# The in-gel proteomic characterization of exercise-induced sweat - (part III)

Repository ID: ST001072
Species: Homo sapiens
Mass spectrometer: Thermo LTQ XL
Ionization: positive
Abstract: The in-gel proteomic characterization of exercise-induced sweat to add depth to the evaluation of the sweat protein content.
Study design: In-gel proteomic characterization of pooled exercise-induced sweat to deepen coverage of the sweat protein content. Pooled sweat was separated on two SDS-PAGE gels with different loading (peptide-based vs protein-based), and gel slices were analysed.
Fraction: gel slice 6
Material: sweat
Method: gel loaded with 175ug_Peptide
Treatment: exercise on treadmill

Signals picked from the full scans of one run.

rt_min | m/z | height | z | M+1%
11.94 | 424.897 | 7.7e4 | - | -
12.39 | 826.805 | 5.0e4 | - | -
12.54 | 560.872 | 1.4e5 | 1 | 9
12.54 | 696.847 | 9.5e4 | - | -
12.64 | 430.914 | 1.8e5 | - | -
17.63 | 614.460 | 6.2e5 | 1 | 32
17.63 | 636.442 | 6.0e5 | 1 | 33
17.63 | 658.424 | 3.1e5 | 1 | 30
17.63 | 652.407 | 2.3e5 | 1 | 26
17.63 | 668.380 | 1.0e5 | 1 | 29
17.63 | 788.382 | 8.8e4 | 1 | 37
17.63 | 690.362 | 5.8e4 | 1 | 29
18.52 | 537.312 | 7.9e4 | - | -
18.62 | 515.330 | 3.0e5 | 1 | 24
22.96 | 661.363 | 7.7e4 | 1 | 26
22.96 | 758.416 | 6.4e4 | 1 | 26
23.70 | 1356.557 | 4.1e6 | 1 | 65
23.70 | 678.782 | 1.9e6 | 2 | 59
23.70 | 1193.494 | 1.0e6 | 1 | 53
23.70 | 1378.539 | 7.0e5 | 1 | 60
23.70 | 689.773 | 6.9e5 | 2 | 65
23.70 | 496.186 | 2.8e5 | 1 | 17
23.70 | 1045.564 | 2.3e5 | 1 | 47
23.70 | 700.764 | 2.3e5 | 2 | 58
23.70 | 697.755 | 2.2e5 | 2 | 61
23.70 | 705.741 | 2.0e5 | 1 | 15
23.70 | 1409.468 | 1.9e5 | 1 | 114
23.70 | 1394.504 | 1.7e5 | 1 | 69
23.70 | 597.250 | 1.6e5 | - | -
23.70 | 1380.512 | 1.6e5 | 1 | 57
23.70 | 708.747 | 1.4e5 | 1 | 9
23.70 | 716.731 | 1.3e5 | 2 | 51
23.70 | 1431.450 | 1.2e5 | 1 | 136
23.70 | 1402.496 | 1.0e5 | 1 | 47
23.70 | 701.752 | 9.9e4 | 1 | 24
23.70 | 705.237 | 9.6e4 | - | -
23.70 | 735.244 | 9.4e4 | 1 | 22
23.70 | 1175.483 | 8.9e4 | 1 | 53
23.70 | 446.207 | 8.3e4 | - | -
23.70 | 355.198 | 8.2e4 | - | -
23.70 | 353.182 | 7.4e4 | - | -
23.70 | 719.738 | 7.2e4 | 2 | 57
23.70 | 486.365 | 7.1e4 | 1 | 33
23.70 | 727.723 | 6.4e4 | 2 | 49
23.70 | 1203.478 | 6.3e4 | 1 | 42
23.70 | 406.158 | 6.2e4 | - | -
23.70 | 765.363 | 6.2e4 | 1 | 24
23.70 | 1135.381 | 5.5e4 | 1 | 59
23.70 | 716.228 | 5.5e4 | - | -
23.70 | 363.164 | 5.4e4 | - | -
23.70 | 1024.405 | 4.9e4 | - | -
23.83 | 1092.446 | 2.3e6 | 1 | 49
23.83 | 748.293 | 1.8e6 | 1 | 30
23.83 | 861.378 | 1.6e6 | 1 | 35
23.83 | 1021.409 | 1.6e6 | 1 | 41
23.83 | 391.092 | 6.1e5 | 1 | 10
23.83 | 358.209 | 5.2e5 | 1 | 15
23.83 | 588.262 | 5.2e5 | 1 | 23
23.83 | 473.235 | 3.8e5 | 1 | 16
23.83 | 443.041 | 3.5e5 | 1 | 9
23.83 | 505.135 | 2.7e5 | 1 | 18
23.83 | 504.176 | 2.2e5 | 1 | 21
23.83 | 460.113 | 2.1e5 | 1 | 17
23.83 | 468.191 | 1.9e5 | 1 | 19
23.83 | 731.267 | 1.7e5 | 1 | 29
23.83 | 664.207 | 1.6e5 | 1 | 24
23.83 | 511.207 | 1.6e5 | 2 | 42
23.83 | 690.761 | 1.4e5 | 2 | 80
23.83 | 434.153 | 1.3e5 | 1 | 13
23.83 | 549.179 | 1.2e5 | 1 | 23
23.83 | 1004.382 | 1.2e5 | 1 | 35
23.83 | 405.177 | 1.2e5 | 1 | 23
23.83 | 456.209 | 1.2e5 | 1 | 17
23.83 | 546.726 | 1.1e5 | - | -
23.83 | 389.149 | 1.1e5 | 1 | 9
23.83 | 477.140 | 1.1e5 | - | -
23.83 | 669.777 | 1.1e5 | 2 | 42
23.83 | 609.270 | 9.2e4 | 1 | 27
23.83 | 618.219 | 9.2e4 | 1 | 21
23.83 | 844.351 | 8.4e4 | 1 | 33
23.83 | 571.236 | 8.0e4 | 1 | 35
23.83 | 1416.487 | 7.2e4 | 1 | 62
23.83 | 706.243 | 7.2e4 | 1 | 17
23.83 | 1075.419 | 7.1e4 | 1 | 53
23.83 | 778.250 | 6.8e4 | 1 | 37
23.83 | 668.748 | 6.3e4 | 2 | 43
23.83 | 518.261 | 6.1e4 | - | -
23.83 | 709.248 | 5.8e4 | - | -
23.83 | 1114.427 | 5.8e4 | 1 | 69
23.83 | 1400.522 | 5.7e4 | 1 | 111
23.83 | 703.272 | 5.4e4 | 1 | 28
23.83 | 679.739 | 5.4e4 | - | -
23.83 | 711.756 | 5.3e4 | 2 | 50
23.83 | 1248.500 | 5.2e4 | - | -
23.83 | 724.714 | 5.2e4 | 2 | 49
23.83 | 573.197 | 5.1e4 | - | -
23.83 | 849.287 | 5.1e4 | - | -
23.83 | 597.751 | 5.0e4 | - | -
24.12 | 1106.462 | 9.2e4 | 1 | 47
24.12 | 685.790 | 6.4e4 | 2 | 56
24.12 | 1035.425 | 5.9e4 | 1 | 56
25.18 | 747.353 | 7.0e4 | 1 | 25
25.33 | 1111.423 | 4.9e4 | - | -
25.48 | 842.510 | 2.8e6 | 1 | 44
25.48 | 864.492 | 3.5e5 | 1 | 35
25.48 | 472.288 | 2.0e5 | 1 | 19
25.48 | 743.441 | 1.3e5 | 1 | 28
25.48 | 672.404 | 1.1e5 | 1 | 35
25.48 | 571.356 | 9.0e4 | 1 | 28
25.48 | 895.422 | 7.1e4 | 1 | 54
25.48 | 886.475 | 7.0e4 | 1 | 35
25.48 | 385.256 | 6.4e4 | 1 | 15
25.48 | 866.468 | 5.5e4 | 1 | 48
26.20 | 733.388 | 1.5e7 | 1 | 40
26.20 | 755.370 | 3.7e6 | 1 | 37
26.20 | 377.146 | 1.6e6 | 1 | 18
26.20 | 771.335 | 1.2e6 | 1 | 36
26.20 | 757.346 | 8.3e5 | 1 | 33
26.20 | 787.307 | 7.9e5 | 1 | 30
26.20 | 793.317 | 7.8e5 | 1 | 36
26.20 | 777.352 | 5.5e5 | 1 | 35
26.20 | 809.289 | 5.0e5 | 1 | 30
26.20 | 490.229 | 3.4e5 | 1 | 22
26.20 | 779.328 | 3.3e5 | 1 | 43
26.20 | 799.334 | 3.2e5 | 1 | 35
26.20 | 808.281 | 2.5e5 | - | -
26.20 | 357.250 | 2.4e5 | 1 | 11
26.20 | 472.277 | 1.5e5 | 1 | 18
26.20 | 822.276 | 8.6e4 | 1 | 35
26.20 | 513.314 | 7.8e4 | - | -
26.20 | 358.176 | 7.5e4 | - | -
26.20 | 399.128 | 7.1e4 | 1 | 21
26.20 | 619.345 | 6.8e4 | 1 | 31
26.20 | 1347.521 | 6.3e4 | 1 | 44
26.20 | 831.271 | 6.2e4 | - | -
26.20 | 742.310 | 6.1e4 | 1 | 32
26.20 | 1541.668 | 5.6e4 | 1 | 83
26.20 | 830.264 | 5.2e4 | - | -
26.32 | 627.275 | 1.2e5 | - | -
26.32 | 844.259 | 8.3e4 | - | -
26.32 | 825.254 | 7.3e4 | 1 | 34
26.32 | 805.386 | 5.7e4 | 2 | 125
29.16 | 860.414 | 5.8e4 | 2 | 92
29.92 | 1006.457 | 8.9e5 | 2 | 104
29.92 | 799.341 | 1.0e5 | 1 | 36
29.92 | 1514.681 | 9.9e4 | 1 | 76
29.92 | 636.277 | 8.5e4 | 1 | 16
29.92 | 1017.447 | 7.9e4 | 2 | 132
29.92 | 1314.566 | 7.8e4 | 1 | 62
29.92 | 521.250 | 7.1e4 | - | -
29.92 | 1185.522 | 5.9e4 | 1 | 63
30.93 | 1020.454 | 5.9e4 | 2 | 74
31.29 | 1002.584 | 6.1e4 | - | -
31.60 | 761.383 | 5.0e5 | - | -
32.93 | 922.452 | 5.1e4 | - | -
33.09 | 782.363 | 1.6e5 | 1 | 37
33.09 | 1179.555 | 6.7e4 | 1 | 54
33.09 | 1250.591 | 6.4e4 | - | -
33.24 | 741.437 | 1.6e7 | 1 | 37
33.24 | 998.022 | 4.7e6 | 2 | 117
33.24 | 854.521 | 4.2e6 | 1 | 38
33.24 | 399.151 | 3.2e6 | 1 | 15
33.24 | 470.188 | 3.2e6 | 1 | 21
33.24 | 953.590 | 2.4e6 | 1 | 48
33.24 | 1024.627 | 2.2e6 | 1 | 50
33.24 | 1422.772 | 2.1e6 | 1 | 78
33.24 | 1009.012 | 1.7e6 | 2 | 108
33.24 | 488.144 | 1.7e6 | 1 | 15
33.24 | 791.904 | 1.6e6 | 2 | 74
33.24 | 711.889 | 1.6e6 | 2 | 59
33.24 | 724.411 | 1.5e6 | 1 | 34
33.24 | 1325.719 | 1.5e6 | 1 | 66
33.24 | 630.219 | 1.4e6 | 1 | 20
33.24 | 559.182 | 1.3e6 | 1 | 20
33.24 | 569.257 | 1.3e6 | 1 | 22
33.24 | 1095.664 | 1.2e6 | 1 | 52
33.24 | 367.234 | 1.2e6 | 1 | 17
33.24 | 514.273 | 1.1e6 | 1 | 16
33.24 | 403.205 | 1.1e6 | 1 | 15
33.24 | 442.193 | 9.5e5 | 1 | 17
33.24 | 1210.692 | 9.5e5 | 1 | 58
33.24 | 371.156 | 9.3e5 | 1 | 13
33.24 | 413.240 | 8.8e5 | - | -
33.24 | 385.245 | 8.0e5 | 1 | 18
33.24 | 729.288 | 7.5e5 | 1 | 21
33.24 | 1995.034 | 7.3e5 | - | -
33.24 | 371.222 | 6.4e5 | 2 | 23
33.24 | 373.136 | 6.3e5 | 1 | 16
33.24 | 1016.995 | 5.6e5 | 2 | 104
33.24 | 573.270 | 5.6e5 | 1 | 26
33.24 | 531.187 | 4.5e5 | - | -
33.24 | 876.957 | 4.5e5 | 2 | 85
33.24 | 602.224 | 4.2e5 | - | -
33.24 | 395.229 | 3.8e5 | 1 | 15
33.24 | 471.118 | 3.8e5 | - | -
33.24 | 453.282 | 3.7e5 | 1 | 21
33.24 | 541.262 | 3.6e5 | 1 | 16
33.24 | 1020.003 | 3.6e5 | 2 | 86
33.24 | 1582.802 | 3.4e5 | 1 | 61
33.24 | 1042.452 | 3.3e5 | 1 | 82
33.24 | 369.152 | 3.1e5 | 1 | 11
33.24 | 837.495 | 2.9e5 | - | -
33.24 | 1027.986 | 2.9e5 | 2 | 90
33.24 | 682.341 | 2.9e5 | 1 | 27
33.24 | 707.384 | 2.8e5 | 1 | 30
33.24 | 666.017 | 2.7e5 | - | -
33.24 | 497.247 | 2.7e5 | - | -
33.24 | 1035.468 | 2.6e5 | 2 | 194
33.24 | 356.092 | 2.6e5 | - | -
33.24 | 971.415 | 2.6e5 | - | -
33.24 | 842.372 | 2.5e5 | 1 | 44
33.24 | 542.155 | 2.3e5 | - | -
33.24 | 545.275 | 2.3e5 | - | -
33.24 | 627.357 | 2.2e5 | 1 | 35
33.24 | 900.378 | 2.1e5 | - | -
33.24 | 472.204 | 1.8e5 | - | -
33.24 | 1141.520 | 1.8e5 | 1 | 59
33.24 | 1009.993 | 1.7e5 | 2 | 155
33.24 | 1046.459 | 1.6e5 | 2 | 135
33.24 | 1047.965 | 1.5e5 | - | -
33.24 | 567.325 | 1.5e5 | - | -
33.24 | 352.126 | 1.4e5 | - | -
33.24 | 357.177 | 1.4e5 | - | -
33.24 | 357.189 | 1.4e5 | - | -
33.24 | 381.141 | 1.3e5 | - | -
33.24 | 460.186 | 1.2e5 | - | -
33.24 | 1038.976 | 1.2e5 | 2 | 75
33.24 | 585.336 | 1.2e5 | - | -
33.24 | 525.242 | 9.4e4 | - | -
33.24 | 723.426 | 9.3e4 | - | -
33.24 | 1052.441 | 9.2e4 | - | -
33.24 | 480.220 | 8.6e4 | 1 | 34
33.24 | 612.208 | 8.1e4 | - | -
33.24 | 783.892 | 7.4e4 | - | -
33.24 | 471.268 | 7.3e4 | - | -
33.24 | 783.403 | 7.3e4 | - | -
33.24 | 989.518 | 7.2e4 | - | -
33.24 | 638.326 | 7.0e4 | - | -
33.24 | 1563.719 | 6.9e4 | 1 | 135
33.24 | 654.368 | 6.7e4 | - | -
33.24 | 358.172 | 6.6e4 | - | -
33.24 | 489.278 | 6.2e4 | - | -
33.24 | 801.329 | 6.1e4 | - | -
33.24 | 416.178 | 5.9e4 | - | -
33.24 | 1019.000 | 5.8e4 | - | -
33.24 | 1023.482 | 5.4e4 | - | -
33.34 | 531.300 | 1.9e6 | 1 | 20
33.34 | 644.384 | 1.6e6 | 1 | 23
33.34 | 373.118 | 7.5e5 | - | -
33.34 | 386.179 | 6.4e5 | 1 | 16
33.34 | 1024.477 | 3.3e5 | 2 | 195
33.34 | 1020.988 | 2.1e5 | 2 | 132
33.34 | 701.293 | 1.7e5 | - | -
33.34 | 699.415 | 1.6e5 | - | -
33.34 | 353.146 | 1.4e5 | - | -
33.34 | 452.178 | 9.9e4 | - | -
33.34 | 356.230 | 9.0e4 | - | -
33.34 | 424.183 | 8.5e4 | - | -
33.34 | 482.261 | 8.4e4 | - | -
33.34 | 416.233 | 7.5e4 | - | -
33.34 | 1007.601 | 7.3e4 | - | -
33.34 | 1032.985 | 7.3e4 | - | -
33.34 | 1028.967 | 6.8e4 | - | -
33.34 | 472.251 | 5.7e4 | - | -
33.34 | 353.219 | 5.4e4 | - | -
33.34 | 1308.690 | 5.3e4 | - | -
33.93 | 1020.537 | 7.0e4 | 1 | 39
34.22 | 404.189 | 7.0e4 | - | -
34.66 | 1012.605 | 1.5e5 | 1 | 45
34.81 | 480.220 | 2.1e5 | 1 | 15
34.81 | 375.203 | 1.0e5 | - | -
34.81 | 1144.508 | 6.2e4 | - | -
34.96 | 779.369 | 1.9e6 | - | -
34.96 | 878.437 | 1.6e6 | 1 | 44
34.96 | 994.004 | 5.3e4 | 2 | 87
35.40 | 777.389 | 2.7e5 | - | -
35.40 | 897.912 | 2.2e5 | 2 | 108
35.40 | 690.357 | 1.1e5 | - | -
36.15 | 798.375 | 8.0e5 | 1 | 29
36.15 | 669.332 | 6.3e5 | - | -
36.15 | 788.452 | 6.0e5 | - | -
36.15 | 1069.528 | 4.5e5 | - | -
36.15 | 897.443 | 3.2e5 | - | -
36.15 | 869.448 | 2.6e5 | - | -
36.15 | 597.347 | 1.4e5 | - | -
36.15 | 980.481 | 1.3e5 | - | -
36.15 | 1042.537 | 1.2e5 | - | -
36.30 | 1026.588 | 3.1e6 | 1 | 62
36.30 | 993.503 | 6.4e5 | 2 | 128
36.30 | 1080.506 | 1.1e5 | 1 | 50
36.30 | 711.889 | 9.5e4 | 2 | 68
36.30 | 507.245 | 7.0e4 | - | -
36.30 | 512.197 | 7.0e4 | 1 | 23
36.30 | 1065.537 | 6.2e4 | - | -
36.30 | 1115.477 | 6.1e4 | - | -
36.30 | 1245.569 | 5.5e4 | 1 | 69
36.30 | 1132.484 | 5.4e4 | - | -
36.30 | 456.282 | 5.0e4 | - | -
36.45 | 366.140 | 4.9e5 | - | -
36.45 | 407.166 | 6.6e4 | - | -
36.75 | 1120.565 | 6.4e4 | 1 | 77
37.19 | 1038.584 | 8.3e6 | 1 | 55
37.19 | 357.250 | 6.7e6 | 1 | 17
37.19 | 805.928 | 6.3e6 | 2 | 96
37.19 | 1198.615 | 6.2e6 | 1 | 59
37.19 | 1610.849 | 3.6e6 | 1 | 82
37.19 | 470.188 | 3.2e6 | 1 | 20
37.19 | 569.257 | 2.3e6 | 1 | 23
37.19 | 413.240 | 2.1e6 | 1 | 20
37.19 | 630.219 | 1.9e6 | 1 | 21
37.19 | 470.334 | 1.8e6 | 1 | 20
37.19 | 729.288 | 1.7e6 | 1 | 29
37.19 | 385.245 | 1.7e6 | 1 | 20
37.19 | 399.151 | 1.6e6 | 1 | 16
37.19 | 573.270 | 1.6e6 | 1 | 22
37.19 | 816.919 | 1.5e6 | 2 | 81
37.19 | 1368.722 | 1.5e6 | 1 | 63
37.19 | 367.235 | 1.3e6 | 1 | 21
37.19 | 682.341 | 1.2e6 | 1 | 32
37.19 | 599.811 | 1.2e6 | 2 | 45
37.19 | 842.372 | 1.1e6 | 1 | 48
37.19 | 559.182 | 9.0e5 | 1 | 22
37.19 | 488.145 | 7.3e5 | 1 | 17
37.19 | 395.229 | 6.4e5 | 1 | 17
37.19 | 1254.605 | 6.1e5 | 1 | 59
37.19 | 545.275 | 5.2e5 | 1 | 22
37.19 | 442.194 | 5.2e5 | 1 | 16
37.19 | 1141.521 | 4.8e5 | 1 | 67
37.19 | 541.262 | 4.7e5 | 1 | 18
37.19 | 1632.830 | 4.3e5 | 1 | 86
37.19 | 941.531 | 4.0e5 | 1 | 53
37.19 | 640.440 | 3.8e5 | 1 | 21
37.19 | 602.224 | 3.8e5 | 1 | 25
37.19 | 824.901 | 3.5e5 | 2 | 105
37.19 | 827.909 | 3.5e5 | 2 | 112
37.19 | 1042.453 | 3.5e5 | 1 | 37
37.19 | 373.136 | 3.5e5 | - | -
37.19 | 832.886 | 3.4e5 | 2 | 53
37.19 | 711.477 | 3.4e5 | 1 | 34
37.19 | 519.795 | 3.4e5 | 2 | 53
37.19 | 835.892 | 3.4e5 | - | -
37.19 | 371.157 | 3.2e5 | - | -
37.19 | 569.402 | 3.2e5 | 1 | 30
37.19 | 1311.700 | 3.1e5 | 1 | 82
37.19 | 701.293 | 3.1e5 | 1 | 17
37.19 | 373.118 | 3.1e5 | - | -
37.19 | 684.864 | 3.0e5 | 2 | 56
37.19 | 531.187 | 2.9e5 | - | -
37.19 | 555.260 | 2.9e5 | - | -
37.19 | 818.408 | 2.8e5 | - | -
37.19 | 826.504 | 2.8e5 | 1 | 37
37.19 | 800.325 | 2.7e5 | - | -
37.19 | 460.186 | 2.7e5 | - | -
37.19 | 843.877 | 2.5e5 | 2 | 113
37.19 | 899.394 | 2.5e5 | - | -
37.19 | 1663.761 | 2.3e5 | 1 | 119
37.19 | 1012.478 | 2.3e5 | 1 | 53
37.19 | 796.923 | 2.1e5 | 2 | 63
37.19 | 836.881 | 2.0e5 | 2 | 58
37.19 | 828.898 | 1.9e5 | 2 | 89
37.19 | 741.406 | 1.9e5 | 2 | 74
37.19 | 971.416 | 1.9e5 | - | -
37.19 | 1686.746 | 1.8e5 | - | -
37.19 | 1634.800 | 1.8e5 | - | -
37.19 | 851.860 | 1.7e5 | 2 | 70
37.19 | 854.868 | 1.7e5 | 2 | 53
37.19 | 430.266 | 1.6e5 | - | -
37.19 | 444.228 | 1.6e5 | - | -
37.19 | 472.204 | 1.6e5 | - | -
37.19 | 482.261 | 1.5e5 | - | -
37.19 | 832.383 | 1.5e5 | - | -
37.19 | 814.377 | 1.4e5 | - | -
37.19 | 471.118 | 1.3e5 | - | -
37.19 | 1236.595 | 1.2e5 | - | -
37.19 | 654.346 | 1.2e5 | - | -
37.19 | 464.251 | 1.2e5 | - | -
37.19 | 839.889 | 1.2e5 | 2 | 63
37.19 | 656.353 | 1.2e5 | - | -
37.19 | 1276.588 | 1.1e5 | - | -
37.19 | 846.883 | 1.1e5 | 2 | 81
37.19 | 862.850 | 1.1e5 | 2 | 74
37.19 | 527.265 | 1.0e5 | - | -
37.19 | 613.193 | 1.0e5 | - | -
37.19 | 743.304 | 1.0e5 | - | -
37.19 | 779.394 | 9.6e4 | - | -
37.19 | 848.372 | 8.3e4 | - | -
37.19 | 1248.593 | 8.0e4 | - | -
37.19 | 851.357 | 7.5e4 | - | -
37.19 | 452.178 | 6.4e4 | - | -
37.19 | 711.278 | 6.3e4 | - | -
37.19 | 1135.509 | 5.6e4 | - | -
37.19 | 838.903 | 5.2e4 | 2 | 139
37.19 | 892.479 | 5.0e4 | - | -
37.29 | 842.510 | 1.3e7 | 1 | 45
37.29 | 955.595 | 7.5e6 | 1 | 48
37.29 | 1083.654 | 6.6e6 | 1 | 57
37.29 | 771.473 | 5.4e6 | 1 | 37
37.29 | 387.272 | 2.8e6 | 1 | 17
37.29 | 700.436 | 2.5e6 | 1 | 30
37.29 | 601.367 | 2.4e6 | 1 | 21
